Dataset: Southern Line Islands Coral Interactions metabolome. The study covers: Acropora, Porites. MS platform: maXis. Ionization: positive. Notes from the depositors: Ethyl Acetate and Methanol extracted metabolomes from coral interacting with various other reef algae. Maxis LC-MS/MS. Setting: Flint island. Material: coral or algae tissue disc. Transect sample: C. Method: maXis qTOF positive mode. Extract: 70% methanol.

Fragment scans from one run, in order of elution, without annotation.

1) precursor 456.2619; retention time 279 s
113.0655 24
135.0547 24
166.0936 41
171.0966 29
184.0910 24
205.1293 25
230.9237 20
258.1429 27
263.0426 23
271.9353 24
274.1058 29
287.2189 21
290.1576 21
318.9719 31
329.0928 26
339.3937 23
351.1538 33
356.1993 23
357.7825 26
373.8804 25
375.8611 22
391.1272 32
392.8335 38
392.8650 39
413.8286 25
422.0027 30
453.7540 25
456.2633 100

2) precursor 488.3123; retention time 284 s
144.0712 66
164.9156 71
233.1123 72
249.1126 62
277.0977 72
295.0939 64
315.8547 62
326.1420 52
331.2116 71
334.9092 66
340.9424 69
368.8976 67
372.7878 71
398.8241 57
413.2607 74
414.2817 43
430.0332 93
430.8178 52
431.2269 57
436.0553 100
436.2257 47
440.0627 59
449.2580 76
452.2709 62
470.2950 90
471.2976 74
474.1152 50
477.7712 78

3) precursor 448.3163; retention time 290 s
121.1059 100
137.1305 79
138.0901 54
151.0770 54
185.1376 55
203.2069 67
209.1309 75
211.0522 66
217.0916 81
223.1627 84
261.9850 84
263.0782 51
269.0679 58
297.1974 66
312.9437 66
337.1681 55
337.2573 60
339.8449 55
367.3782 67
367.8400 52
392.9480 64
393.9705 52
394.8361 66
399.1507 72
409.1696 66
412.7039 60
420.1690 76
446.2642 52

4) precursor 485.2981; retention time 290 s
91.1285 75
124.0808 67
134.9438 61
155.0983 67
172.1004 69
207.1038 57
283.0851 57
331.9804 80
335.2376 69
337.2490 70
356.7518 61
363.8314 62
375.1670 67
385.2649 66
411.2779 67
413.7882 66
429.7408 95
430.8680 64
431.2964 100
443.9506 61
446.8362 67
446.8834 62
448.0837 70
451.1844 74
452.3562 67
464.1964 87
464.8742 69
470.2940 79

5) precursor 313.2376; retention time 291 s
91.0582 39
99.0432 35
145.1045 48
150.0952 37
160.1078 43
174.9108 46
183.1039 40
184.1091 40
185.1182 92
188.0902 44
198.1272 37
199.1320 100
212.1146 41
212.1418 100
217.1062 39
222.0491 36
231.0840 34
232.0865 51
242.8946 41
243.1614 42
255.1998 48
260.9229 45
264.7465 36
268.2087 57
269.1527 42
276.9109 40
294.9097 42
297.0463 41

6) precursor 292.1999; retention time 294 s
107.0866 54
111.0828 51
137.0839 69
160.1310 100
166.9926 57
168.1056 76
174.0984 60
182.9317 63
192.1407 68
194.0849 72
194.8984 60
213.0578 68
222.0966 62
245.2049 59
247.9364 62
248.1150 76
250.1381 81
254.9901 54
258.0887 59
260.9230 78
264.9701 59
269.1039 54
270.0744 81
271.2270 69
273.1544 59
275.1218 57
280.9160 56
286.9829 76

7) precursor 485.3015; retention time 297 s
165.1126 29
206.1367 29
207.1324 25
233.1095 32
234.1164 44
236.1756 40
298.9325 38
299.1838 27
319.2492 28
321.1154 33
332.8839 27
337.2456 84
350.0842 27
352.2101 28
358.2457 36
373.9381 25
374.8701 29
399.2898 29
412.2881 100
413.2872 33
416.8708 29
417.8426 30
428.9036 30
430.2957 40
431.2938 27
456.0676 38
469.8437 27
478.9688 27

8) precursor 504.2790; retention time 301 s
133.0795 72
145.0155 56
226.1064 54
253.1717 44
257.1234 49
259.0546 64
261.1024 46
267.1152 79
273.1308 66
277.1419 64
290.8999 57
295.1757 57
299.1625 44
317.1858 62
331.1280 51
340.1597 84
387.8858 100
388.8193 52
391.3154 44
398.0054 77
428.3176 59
444.9355 64
450.2579 66
457.8195 69
465.2637 49
474.9168 44
486.2527 67
489.2939 46

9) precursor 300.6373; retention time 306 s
107.0832 77
138.0617 38
163.0574 46
170.0098 36
174.0954 41
184.1095 39
190.0603 46
194.8840 36
198.8550 44
199.0628 30
200.8894 28
201.1603 36
204.1011 38
212.9324 39
217.1996 30
222.1376 43
223.0284 31
224.8870 40
225.1258 100
232.9297 36
236.9107 30
244.1252 51
248.9365 36
251.0607 31
253.1346 45
257.9953 35

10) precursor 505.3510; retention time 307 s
203.0622 77
216.0752 66
251.1937 74
264.8437 87
269.1006 66
270.9746 67
273.9016 100
290.1644 72
292.9613 79
326.8689 72
335.2339 61
340.8142 69
358.8186 66
362.0720 77
363.0005 62
368.8063 69
370.2449 77
370.8656 85
371.2911 84
372.2237 77
382.8271 69
392.2894 61
392.9006 69
410.0638 77
416.8384 74
423.1133 66
424.2566 69
470.3141 66

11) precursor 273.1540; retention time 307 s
131.0830 47
135.1149 42
140.1512 55
175.1162 42
194.9956 44
195.0901 50
198.9369 44
206.0911 46
211.0319 46
211.8944 46
214.1078 56
218.1310 69
222.1340 100
226.0141 52
226.1184 57
227.0956 43
231.1337 45
235.1334 42
236.1460 39
238.1628 40
244.1358 96
251.9608 52
252.1314 48
256.9325 45
271.1483 39

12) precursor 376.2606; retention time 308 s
135.1196 25
136.0734 32
153.1317 28
158.9064 27
165.0540 34
185.1187 27
190.1239 32
192.8864 28
197.1137 27
204.1386 25
220.2084 37
221.9158 28
247.2944 23
254.0980 30
254.1710 23
272.1982 26
275.2262 26
277.1758 26
282.1885 26
292.2262 28
298.8261 25
300.1938 77
300.2313 49
300.2694 28
301.2056 62
301.2428 34
318.2069 100
359.1771 23

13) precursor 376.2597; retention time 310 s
114.0537 44
137.0814 40
145.0493 47
148.0775 53
157.0899 38
185.1103 51
195.1177 40
204.1326 49
209.8739 38
221.8888 45
229.0732 49
233.0728 52
246.1852 83
247.1924 52
260.2094 53
274.2308 49
275.1544 45
276.0871 40
281.8905 45
286.1874 46
293.1041 53
299.1181 47
300.1935 100
301.1145 46
301.2423 39
318.2050 79
344.2375 54
374.2727 51

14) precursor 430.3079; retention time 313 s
119.0924 15
123.1180 25
127.0318 17
128.0386 17
131.0826 17
149.1064 14
155.0657 23
160.1200 20
177.0569 24
179.0647 14
205.1581 100
209.1381 24
213.1617 19
220.0610 19
220.0866 19
227.1475 19
233.0732 45
234.0854 16
247.1871 27
261.2042 32
262.2111 24
289.1397 18
316.1692 14
318.2093 15
335.2265 14
337.2530 28
359.1750 20
412.2876 17

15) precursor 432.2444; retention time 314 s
76.9793 26
106.0744 21
107.0607 17
127.0335 51
133.0996 26
153.0402 16
170.1033 16
188.0999 18
199.1555 19
205.0520 16
205.1594 100
209.1266 27
220.0702 22
227.1450 19
230.9294 21
233.0742 40
246.1848 29
248.2007 17
254.8816 17
261.2066 21
267.1870 16
273.1147 16
279.1602 19
331.1767 18
340.0755 21
358.1887 27
361.1933 22
376.2118 18

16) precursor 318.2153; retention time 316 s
96.0181 8
122.0647 9
125.0451 9
134.1793 8
139.0668 8
149.0774 8
150.0907 20
150.1120 10
164.0702 9
167.0529 12
171.1250 10
181.0737 60
181.9044 8
186.1188 10
192.0686 10
194.0805 100
195.0851 9
201.8752 8
208.0952 31
220.0936 9
225.1797 10
234.1174 8
249.9047 9
250.1414 12
282.8000 8
300.1928 13
302.2100 9
303.2870 8

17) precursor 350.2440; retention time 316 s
148.0851 23
150.0827 21
161.9766 16
181.0759 16
220.1711 20
230.1557 20
230.9051 17
234.0186 18
234.2104 17
242.1132 21
246.1933 21
259.1604 17
271.8857 18
274.1817 100
274.2121 35
275.1823 30
275.2202 18
276.1923 20
280.9054 17
289.9062 22
291.9465 21
292.1897 33
294.1953 27
305.1477 35
318.2057 20
328.8900 16
332.2736 21
333.2683 22

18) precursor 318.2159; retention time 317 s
107.0896 25
123.0663 23
136.0720 34
137.0828 57
150.0889 25
150.1030 25
164.1091 33
171.1200 26
181.0731 100
183.0877 30
192.1075 27
192.1406 30
193.1434 22
194.0821 96
195.0865 25
196.0670 29
197.9079 21
204.9297 31
205.0694 22
205.1207 25
208.0952 57
222.1113 49
229.0794 21
230.1681 25
244.1836 24
249.1443 25
261.8817 21
300.2864 22

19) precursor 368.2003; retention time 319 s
99.0424 53
127.0045 56
143.0883 61
163.0808 52
164.1093 68
181.0791 68
184.7750 63
192.1354 63
207.0925 55
208.1478 81
210.9974 56
218.1488 64
233.0004 63
233.0641 100
238.1077 60
238.1814 71
244.0707 69
245.0274 56
270.9191 84
277.0599 74
285.1451 68
286.2115 58
305.1277 79
314.1386 61
319.9007 100
324.2154 68
327.1427 64
338.9212 53

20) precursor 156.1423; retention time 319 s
48.0440 41
115.9666 47
124.9760 100
128.0136 40
129.0741 49
130.0778 31
143.0692 43

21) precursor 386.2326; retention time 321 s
100.0382 31
107.0816 33
113.0953 27
138.0926 30
169.1059 40
169.9793 29
173.9884 45
183.0714 63
219.0879 100
220.0904 30
222.9104 40
225.0162 30
231.0995 33
232.0687 29
237.0996 59
258.0698 31
259.9918 34
260.1105 38
260.1972 34
262.9430 32
263.1754 31
276.1200 34
296.1830 35
306.2553 29
329.1330 28
340.0289 28
354.2905 37
374.0349 35

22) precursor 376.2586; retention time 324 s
107.0546 21
123.1138 23
126.1288 24
146.0675 25
149.0800 22
191.1322 19
199.1052 22
201.8047 23
206.9118 19
216.9097 20
244.1369 18
248.0866 20
257.9030 19
258.1716 23
260.2063 31
275.2074 19
286.2002 19
300.2002 81
300.2317 100
301.2005 33
301.2424 31
303.8700 22
304.1927 20
305.9030 24
318.2050 87
344.2148 30
346.2329 21
374.2601 21

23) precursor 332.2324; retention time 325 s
98.0572 37
102.0547 34
107.0463 38
114.9589 30
122.0649 31
136.0743 36
137.0862 44
148.0708 32
150.0877 42
151.1356 39
158.1094 39
164.1089 30
168.9632 38
195.0876 34
203.1812 30
208.0959 100
222.1107 37
226.8945 35
226.9815 35
234.0858 42
234.1875 69
237.8862 45
251.9038 44
261.2004 30
290.9581 30
294.9095 43
299.9001 33
324.8782 35

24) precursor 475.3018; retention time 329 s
137.1375 78
151.0868 66
157.1026 81
185.0443 69
199.0829 64
203.0565 69
204.9754 98
206.0768 62
213.0665 90
225.0696 71
248.0930 69
250.0751 76
272.1356 69
280.9259 66
288.1980 83
296.8577 76
299.8521 93
308.2190 62
355.8314 66
359.1429 78
366.8481 100
377.4255 66
379.8383 74
391.2296 97
430.2560 67
430.2980 67
434.2540 67
452.9828 71

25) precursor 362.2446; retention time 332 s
107.0505 23
110.9758 19
123.1138 18
126.1311 20
138.9075 24
141.0456 22
147.0264 19
163.1060 23
164.1065 18
168.0280 19
168.9788 23
206.1681 20
208.0930 22
251.0043 26
252.9125 27
260.2058 23
261.1998 59
266.1937 54
280.1424 18
285.0708 19
286.1746 25
286.2152 100
287.2150 52
291.9061 18
305.1860 23
330.2007 19
357.2442 18
360.2638 19

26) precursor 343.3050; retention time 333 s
67.9630 7
105.0377 8
109.1018 8
121.1101 10
122.0955 9
124.1161 7
125.0202 6
125.0513 7
128.9856 8
132.0461 8
138.0664 8
145.1019 6
147.0190 9
153.0525 9
165.1609 8
177.0067 11
177.0835 7
178.1180 8
183.1710 16
190.1180 9
238.8877 7
240.2302 100
241.0768 6
241.2385 19
244.2019 8
264.8983 6
314.3901 7
341.1186 7

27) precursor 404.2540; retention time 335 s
117.0545 33
121.0662 33
127.0400 30
143.9032 38
145.0433 33
150.0997 51
169.0846 27
174.0717 53
183.0955 31
189.0464 33
205.1146 28
228.1912 34
230.1283 33
230.1386 31
230.1444 44
236.1149 33
239.8885 27
260.1974 100
261.1998 30
266.9169 25
272.0070 36
281.1756 28
286.2010 44
288.9310 30
290.8931 26
305.8817 25
342.2701 28
385.2328 27

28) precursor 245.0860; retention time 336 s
95.0862 74
101.9480 81
117.0186 50
123.0849 88
128.0695 55
129.0647 67
131.0143 88
132.0826 100
135.0521 53
135.1053 47
141.9710 57
142.9593 53
152.0151 86
157.0199 65
159.0715 64
165.0893 74
185.1236 59
187.1111 69
195.0591 57
196.9427 100
200.1047 62
208.9232 53
210.8869 62
212.9179 95
213.9181 71
215.1308 53
222.0427 76
238.8692 60

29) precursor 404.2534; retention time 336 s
77.1050 39
105.0703 35
145.0435 61
154.0735 28
158.1116 22
170.0124 27
173.0963 31
174.0810 35
191.0686 27
205.1606 25
206.1134 25
223.0938 23
230.1350 100
231.0593 28
247.9545 23
253.1843 23
260.2028 62
268.8681 28
269.2171 30
278.1600 30
278.9140 28
288.8904 22
289.1509 36
317.1681 26
339.0081 27
350.0350 32
364.1571 28
402.1855 24

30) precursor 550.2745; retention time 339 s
117.0747 33
144.0652 66
145.0600 76
146.0673 60
148.1167 36
159.1194 35
167.0489 31
170.8934 36
185.0900 31
186.1270 30
211.0753 40
242.1111 65
244.1801 31
251.1207 46
257.0820 52
263.1458 63
265.1387 47
270.1917 34
288.1149 31
301.1681 39
304.1740 55
314.8650 40
316.0421 30
382.4099 35
389.1889 100
390.1903 44
407.2077 50
482.2318 31

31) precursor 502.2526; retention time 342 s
135.0847 67
147.1084 63
155.0090 74
156.1733 88
169.0719 70
174.0776 68
177.1234 100
203.0733 74
225.1470 74
241.1791 68
251.1272 84
261.9911 65
262.9424 65
269.1428 75
280.0990 65
283.8589 82
288.9788 68
292.1237 82
298.1173 72
327.1909 65
333.2288 72
336.8061 96
365.2104 77
367.1605 65
375.7297 86
411.0959 75
429.7817 77
458.2279 72

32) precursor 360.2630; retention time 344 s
98.9720 14
116.0714 15
123.0689 13
136.0735 28
137.0812 13
139.0061 14
146.0580 13
149.0875 18
158.9064 14
165.1179 19
167.0210 14
179.0013 15
181.0496 12
193.0827 13
219.0992 16
225.0190 15
229.0193 13
230.1834 13
260.2015 100
260.2419 16
261.2022 25
280.9027 13
293.1182 13
315.0634 14
320.8910 12
330.1481 13
335.1794 13
358.2384 15

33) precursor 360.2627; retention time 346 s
97.0626 33
107.0876 32
115.0521 29
123.0719 27
124.0764 33
125.0627 35
125.9344 27
130.9963 27
131.0123 30
136.0767 29
137.0838 29
156.0366 40
172.0952 29
184.8966 25
191.0335 33
192.1324 27
193.1573 29
203.1415 27
212.9386 25
224.8994 31
226.9306 34
238.0859 27
246.1835 29
260.2041 100
261.2096 28
273.1346 38
275.7823 36
341.1927 36

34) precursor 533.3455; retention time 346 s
119.0840 35
178.1107 41
227.1825 40
234.1621 50
235.1285 33
250.1695 39
268.9797 33
277.1744 41
281.2662 35
283.1385 37
286.1506 35
291.2400 45
293.1043 40
303.1974 37
332.9965 55
359.2182 45
371.2050 40
383.8830 36
397.0102 55
404.0564 37
412.0692 46
414.8009 36
415.1982 39
477.2889 36
487.3252 46
488.2520 34
518.2301 45
531.3468 100

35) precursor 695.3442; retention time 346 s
135.1172 100
157.1000 92
185.1158 84
232.0229 80
250.1789 84
251.1179 62
261.2251 76
264.2415 74
275.1118 70
321.0369 60
330.1913 82
330.8535 76
407.2955 68
410.7532 94
437.1703 74
438.1905 72
441.3082 60
453.1479 72
458.1058 66
491.2560 76
523.7770 68
533.2667 72
594.7480 92
606.6650 80
619.7898 78
635.0447 74
655.4233 64
691.3880 60

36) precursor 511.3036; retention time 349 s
127.0784 67
147.1158 100
159.1171 92
176.1316 64
189.1234 59
193.0300 53
216.9948 52
249.1820 52
251.0959 55
261.1126 94
276.2585 61
278.1013 59
289.1109 62
289.2124 64
292.1613 68
298.1278 59
313.0281 52
316.0709 52
317.1297 53
346.1479 55
346.1812 65
350.1736 76
356.6615 65
359.9240 61
379.2372 62
450.2251 70
508.7815 65
509.2485 56

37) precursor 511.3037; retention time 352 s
95.0864 49
104.1037 54
108.0909 50
111.0458 60
129.0695 48
131.0869 50
132.0989 49
139.1164 59
145.1030 49
155.0735 48
157.1100 61
160.1179 53
161.1311 68
169.1060 55
173.1359 70
179.0678 61
179.1131 48
197.1331 49
201.1579 49
210.1077 53
257.1909 100
263.1265 58
356.1543 49
383.8441 58
421.4631 58
502.1991 76
508.2643 49
509.2731 84

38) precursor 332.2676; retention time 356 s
109.1029 15
120.9700 16
121.1036 14
124.0674 15
133.1072 17
135.0130 19
136.0777 15
137.0858 18
146.9925 16
164.9923 19
177.0042 14
177.0277 15
182.0254 18
187.1141 14
194.1542 14
204.8897 15
206.7972 14
209.1379 17
216.0691 14
216.8949 14
232.1621 14
233.0941 18
255.1042 15
260.2011 100
261.2045 26
272.8877 17
289.9166 20
300.9073 22

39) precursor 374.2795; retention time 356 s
95.0863 10
102.0546 13
116.0776 11
117.0661 10
124.0762 12
128.9541 12
136.0721 12
137.0977 10
143.0856 11
148.0659 12
192.1322 9
203.0648 11
203.1754 10
204.1383 20
250.1346 10
251.0199 11
252.9092 10
259.3048 11
259.8948 11
260.2007 100
261.2033 21
267.0017 13
280.8522 11
301.9059 14
318.1936 10
319.1814 12
336.8644 10
345.0006 13

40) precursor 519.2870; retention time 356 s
116.0840 15
119.0839 13
125.0025 15
141.9048 14
148.9536 17
184.0766 16
194.0155 27
200.2019 16
205.1348 22
241.1573 14
271.1290 100
272.1371 32
296.0932 19
304.0850 23
312.1973 15
355.1104 14
358.2566 18
361.0233 15
361.9504 21
371.3137 17
383.2629 14
425.9487 15
438.1776 14
440.8229 20
456.0374 17
492.9598 15
517.2922 14
519.2888 21

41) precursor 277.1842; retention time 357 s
93.0671 35
104.9990 37
120.0480 35
121.0006 42
123.0806 36
125.0292 50
129.0711 38
130.9985 85
132.9832 39
134.9377 41
138.0572 34
145.1020 43
149.0252 41
159.9969 33
160.8843 33
168.0692 42
169.1469 32
198.9370 38
201.9177 48
208.9206 39
216.9330 39
224.1337 43
226.8914 43
232.0802 44
234.9574 100
235.1619 37
258.1299 45
267.0797 40

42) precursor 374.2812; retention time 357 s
93.0710 14
120.1288 10
123.0675 15
128.9881 10
136.0767 26
149.0874 11
151.0355 12
164.1091 15
168.9737 10
170.0569 10
178.1263 11
182.1680 11
205.0438 13
206.1540 11
236.1246 10
237.1349 10
253.0614 10
259.0808 11
260.2009 100
261.2050 16
262.1203 10
262.2016 20
262.8748 12
274.2114 10
294.0661 11
316.2621 10
329.8913 11
333.1019 10

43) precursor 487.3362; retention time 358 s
83.0475 81
135.1126 100
149.0145 64
149.0437 95
151.1407 75
184.1747 86
185.0211 76
218.9843 92
229.2121 63
235.1322 75
239.1190 93
240.1727 64
241.0649 64
271.1261 100
276.1362 97
279.1940 81
285.2357 69
290.9821 63
312.9578 81
319.2422 68
334.8624 68
359.6750 85
369.8965 71
375.9384 69
383.1699 76
383.8637 64
412.4978 63
412.8212 64

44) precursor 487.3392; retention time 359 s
92.9425 68
156.9805 47
183.0395 47
211.0934 59
219.2201 64
234.1349 57
239.1714 95
271.1346 51
273.8952 64
321.1656 49
343.8747 54
348.8716 53
350.8633 47
363.1866 56
366.9018 62
368.8792 46
383.8327 58
390.4469 56
397.4152 70
398.0781 79
412.8336 57
421.2429 48
422.8335 48
428.8463 49
430.8311 51
438.2909 100
446.8828 62
448.0532 51

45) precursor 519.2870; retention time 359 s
104.1068 21
135.0526 13
135.1140 14
140.1490 12
171.0265 11
180.1189 12
181.0844 15
183.9426 14
184.0754 31
184.0974 15
189.1589 12
214.1255 14
236.1492 12
265.1323 10
271.1321 100
272.1313 21
279.1410 10
295.1151 11
303.0383 12
318.9793 11
336.2590 14
361.0807 12
412.7972 11
439.2748 11
485.0255 11
500.2924 12
500.8090 14
517.3094 11

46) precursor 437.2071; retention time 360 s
113.0062 60
148.0733 58
161.0310 83
170.0336 65
193.1518 94
196.1034 74
208.1104 69
209.1511 58
211.0898 65
216.8688 68
242.2778 58
249.9052 74
264.2384 58
266.9793 68
275.1647 56
283.1119 67
289.0535 61
303.1262 100
308.9012 61
319.0787 65
323.1302 56
335.1283 56
347.1634 58
356.2258 76
378.8753 79
380.2458 58
380.2729 56
408.8154 60

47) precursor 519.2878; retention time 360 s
104.1114 17
135.1196 11
149.0121 11
184.0719 58
193.0882 11
213.1334 11
231.0814 14
236.1460 11
257.0761 11
261.1481 11
271.1330 100
271.1975 11
272.1290 16
273.1399 11
282.1850 11
317.1618 11
317.9882 14
342.8492 14
359.0261 14
391.1746 11
399.2223 11
401.3527 12
403.3320 13
437.1955 11
459.0799 11
467.4052 12
490.7358 12
516.3472 13

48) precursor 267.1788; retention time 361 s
52.9561 37
98.9842 100
114.9547 31
123.0808 30
127.0066 35
129.0741 22
131.0055 40
133.0982 33
134.0367 31
135.0664 48
148.9975 43
149.0170 29
156.0218 25
157.0203 38
157.0876 32
158.1899 37
160.9880 36
165.0309 31
175.1531 52
179.0332 29
183.0717 26
197.0130 34
197.9920 34
209.0878 24
210.0068 47
215.0992 37
216.0665 35
264.9182 35

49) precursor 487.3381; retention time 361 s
113.1121 61
150.0952 59
155.1107 57
177.1289 56
186.9592 73
191.1406 65
217.1914 55
234.1866 57
235.1073 56
235.2049 53
239.1298 55
265.1415 63
278.1508 57
282.9914 63
285.2391 59
294.0832 76
304.8877 55
321.1762 100
325.1799 60
333.3817 52
367.2905 56
368.8793 59
412.8293 57
429.8523 56
431.2317 64
443.3260 75
445.2810 53
448.8580 63

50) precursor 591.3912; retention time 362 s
137.0628 70
176.0892 64
184.0693 74
195.0371 98
254.0595 82
257.1078 74
272.1682 88
273.0786 86
319.1495 70
323.0655 76
324.9176 76
334.1704 70
335.1171 64
343.2396 66
373.2416 72
396.2766 68
401.3204 66
409.1571 78
413.9093 72
415.2386 68
418.3022 70
427.1615 70
432.7411 64
446.8358 100
504.9858 86
545.3499 82
570.8165 66
589.3867 82

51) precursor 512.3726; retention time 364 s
104.1062 100
141.0456 41
144.0611 47
153.0576 52
161.1370 47
175.1477 58
215.1983 45
231.2323 43
240.1788 46
263.1233 44
271.1630 61
283.1352 40
300.1657 39
318.9079 39
321.1225 40
337.0072 41
374.9279 53
382.0913 40
397.4544 38
409.1735 41
412.8655 44
416.9967 48
457.2201 40
493.2696 38
503.3862 67
509.2630 53
510.2878 39
510.3486 41
